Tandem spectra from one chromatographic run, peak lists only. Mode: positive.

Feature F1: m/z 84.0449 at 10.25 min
53.003   1 / 55.055   2 / 56.050   34 / 67.055   2 / 84.045   100

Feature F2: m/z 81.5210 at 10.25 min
53.039   24 / 54.034   69 / 61.068   11 / 65.039   14 / 79.055   100

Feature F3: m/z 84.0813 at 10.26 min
53.003   1 / 55.055   1 / 56.050   37 / 57.071   1 / 67.055   2 / 84.081   100

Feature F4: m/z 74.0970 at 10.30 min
56.050   31 / 57.034   15 / 57.045   9 / 57.071   1 / 70.066   1 / 74.097   100

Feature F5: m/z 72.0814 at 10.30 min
53.039   1 / 55.018   3 / 55.055   33 / 56.050   2 / 57.058   9 / 70.066   1 / 72.081   100

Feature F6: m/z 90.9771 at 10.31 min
65.039   5 / 71.069   5 / 73.085   100 / 81.945   2

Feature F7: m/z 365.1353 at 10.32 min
52.989   3 / 90.913   3 / 174.093   3 / 184.889   4 / 203.051   7 / 344.012   4 / 365.140   100

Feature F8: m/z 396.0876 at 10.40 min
62.982   22 / 104.009   12 / 104.992   43 / 132.987   9 / 144.039   8 / 172.034   7 / 216.024   39 / 268.079   3 / 286.090   4 / 290.060   2 / 314.085   3 / 336.065   100 / 396.086   59

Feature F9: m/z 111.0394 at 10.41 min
78.999   16 / 88.005   100 / 97.010   21

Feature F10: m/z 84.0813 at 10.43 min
53.003   1 / 55.055   2 / 56.050   34 / 67.055   1 / 71.072   1 / 82.065   1 / 84.081   100

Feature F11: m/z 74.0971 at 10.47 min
56.050   32 / 57.034   15 / 57.045   10 / 57.071   1 / 74.097   100

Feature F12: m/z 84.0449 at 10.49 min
53.003   1 / 55.055   2 / 56.050   36 / 67.055   2 / 84.045   100

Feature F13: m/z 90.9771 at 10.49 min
65.039   12 / 71.069   4 / 72.909   3 / 73.085   100 / 90.977   3

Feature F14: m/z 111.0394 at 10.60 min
78.999   15 / 88.005   100 / 97.010   21 / 100.015   2

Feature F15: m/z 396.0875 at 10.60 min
62.982   19 / 70.075   9 / 104.009   14 / 104.992   35 / 132.987   7 / 144.039   7 / 172.034   7 / 198.050   2 / 216.024   39 / 268.078   2 / 286.088   3 / 336.066   100 / 396.087   59

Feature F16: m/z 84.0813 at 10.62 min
53.003   1 / 55.055   2 / 56.050   37 / 67.055   2 / 84.081   100

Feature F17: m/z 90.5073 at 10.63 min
57.058   2 / 65.039   2 / 70.066   8 / 72.081   100 / 73.085   2

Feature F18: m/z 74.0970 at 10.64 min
56.050   34 / 57.034   16 / 57.045   10 / 57.071   2 / 70.066   1 / 74.097   100

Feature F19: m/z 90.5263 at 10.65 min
65.039   5 / 70.066   8 / 72.081   100 / 73.085   4

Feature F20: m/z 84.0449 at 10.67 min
56.050   37 / 67.055   2 / 84.045   100

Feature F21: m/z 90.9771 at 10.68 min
65.039   94 / 71.069   4 / 73.085   100

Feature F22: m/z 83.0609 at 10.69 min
52.006   2 / 56.050   40 / 69.896   4 / 69.900   11 / 76.047   2 / 83.061   100

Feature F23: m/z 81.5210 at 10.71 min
53.039   26 / 54.035   90 / 67.042   17 / 72.917   10 / 79.055   100

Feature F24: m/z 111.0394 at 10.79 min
78.999   16 / 88.005   100 / 97.010   21

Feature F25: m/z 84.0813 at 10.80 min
55.055   1 / 56.050   37 / 67.055   3 / 84.081   100

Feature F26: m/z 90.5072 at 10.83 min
70.066   9 / 72.081   100 / 73.085   2

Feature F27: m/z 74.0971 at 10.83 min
56.050   36 / 57.034   17 / 57.045   11 / 57.070   2 / 70.066   1 / 74.097   100

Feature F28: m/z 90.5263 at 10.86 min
65.039   2 / 70.066   8 / 72.081   100 / 73.085   5

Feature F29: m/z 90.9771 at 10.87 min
65.039   48 / 70.084   17 / 71.069   3 / 73.085   100

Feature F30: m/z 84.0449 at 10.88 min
55.055   2 / 56.050   42 / 67.055   2 / 84.045   100

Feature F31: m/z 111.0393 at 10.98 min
78.999   16 / 88.005   100 / 97.010   20

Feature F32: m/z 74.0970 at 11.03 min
56.050   35 / 57.034   18 / 57.045   11 / 57.071   2 / 70.066   1 / 74.097   100

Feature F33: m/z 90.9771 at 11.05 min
65.039   35 / 71.069   10 / 73.085   100

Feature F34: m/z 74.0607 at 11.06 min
56.050   55 / 57.034   27 / 57.045   18 / 57.071   2 / 69.900   2 / 70.066   2 / 74.061   100

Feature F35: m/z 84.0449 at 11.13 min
53.003   1 / 55.055   2 / 56.050   38 / 67.055   1 / 84.045   100

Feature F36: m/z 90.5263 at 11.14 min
70.066   8 / 72.081   100 / 73.085   4

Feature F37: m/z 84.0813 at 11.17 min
55.055   1 / 56.050   32 / 67.055   2 / 84.081   100

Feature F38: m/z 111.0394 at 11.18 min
78.999   16 / 88.005   100 / 97.010   22

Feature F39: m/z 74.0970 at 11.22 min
56.050   36 / 57.034   18 / 57.045   12 / 57.070   1 / 74.097   100

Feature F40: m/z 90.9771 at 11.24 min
65.039   24 / 71.069   5 / 73.085   100

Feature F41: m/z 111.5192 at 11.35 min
57.935   3 / 78.999   16 / 79.997   7 / 88.005   100 / 89.002   55 / 95.024   3 / 97.010   18 / 98.008   10 / 100.014   2

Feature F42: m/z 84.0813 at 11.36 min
55.055   1 / 56.050   33 / 57.053   1 / 67.055   3 / 84.081   100

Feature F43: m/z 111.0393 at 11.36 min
78.999   16 / 88.005   100 / 97.010   20

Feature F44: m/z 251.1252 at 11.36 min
57.070   11 / 59.050   13 / 67.055   6 / 79.055   10 / 81.070   11 / 93.070   8 / 95.086   17 / 105.070   6 / 133.074   6 / 182.894   13 / 194.021   6 / 251.123   100

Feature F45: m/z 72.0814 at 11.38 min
53.039   2 / 55.019   3 / 55.055   32 / 56.050   2 / 57.058   10 / 70.066   1 / 72.081   100

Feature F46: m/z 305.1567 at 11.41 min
62.982   3 / 64.978   4 / 113.060   13 / 114.064   4 / 164.921   4 / 196.975   2 / 215.175   2 / 219.989   3 / 240.878   4 / 305.155   100

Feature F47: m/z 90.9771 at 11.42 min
65.039   26 / 71.069   3 / 73.085   100

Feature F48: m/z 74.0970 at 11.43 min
56.050   37 / 57.034   18 / 57.045   13 / 57.071   2 / 70.066   1 / 74.097   100

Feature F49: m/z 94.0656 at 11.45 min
53.039   4 / 62.024   11 / 71.030   36 / 80.035   1 / 82.014   1 / 83.038   1 / 94.065   100

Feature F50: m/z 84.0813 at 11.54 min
55.055   2 / 56.050   32 / 67.055   2 / 69.058   1 / 84.081   100

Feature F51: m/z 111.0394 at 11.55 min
78.999   19 / 88.005   100 / 97.010   21

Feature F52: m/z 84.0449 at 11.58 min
55.055   3 / 56.050   41 / 67.055   2 / 84.045   100

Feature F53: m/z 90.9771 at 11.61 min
62.983   3 / 65.039   18 / 73.040   3 / 73.085   100 / 90.977   3

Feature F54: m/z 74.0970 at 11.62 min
56.050   40 / 57.034   18 / 57.045   12 / 57.070   2 / 70.066   1 / 74.097   100

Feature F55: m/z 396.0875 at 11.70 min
62.982   20 / 104.008   10 / 104.992   40 / 132.987   12 / 144.039   12 / 172.035   11 / 198.050   5 / 216.024   36 / 268.078   2 / 286.089   8 / 290.063   4 / 336.066   100 / 396.087   56

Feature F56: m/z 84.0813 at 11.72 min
55.055   1 / 56.050   32 / 67.055   2 / 84.081   100

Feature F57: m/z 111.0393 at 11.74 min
78.999   15 / 88.005   100 / 97.010   19

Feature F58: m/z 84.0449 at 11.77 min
55.055   2 / 56.050   45 / 57.053   2 / 67.055   3 / 84.045   100

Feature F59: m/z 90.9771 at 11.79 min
65.039   17 / 71.069   5 / 73.085   100 / 90.977   3

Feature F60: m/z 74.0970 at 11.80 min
56.050   36 / 57.034   17 / 57.045   11 / 57.071   1 / 70.066   1 / 74.097   100

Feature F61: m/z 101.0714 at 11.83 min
55.055   8 / 56.050   4 / 59.061   100 / 60.045   11 / 101.071   10

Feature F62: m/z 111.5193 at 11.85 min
78.999   15 / 79.997   10 / 88.005   100 / 89.002   63 / 95.024   4 / 97.010   19 / 98.008   11

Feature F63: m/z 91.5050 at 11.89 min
52.019   3 / 56.050   5 / 65.039   19 / 71.069   5 / 72.081   4 / 73.085   100 / 74.061   24 / 74.992   3

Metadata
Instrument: Q Exactive Plus
Run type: blank
Study: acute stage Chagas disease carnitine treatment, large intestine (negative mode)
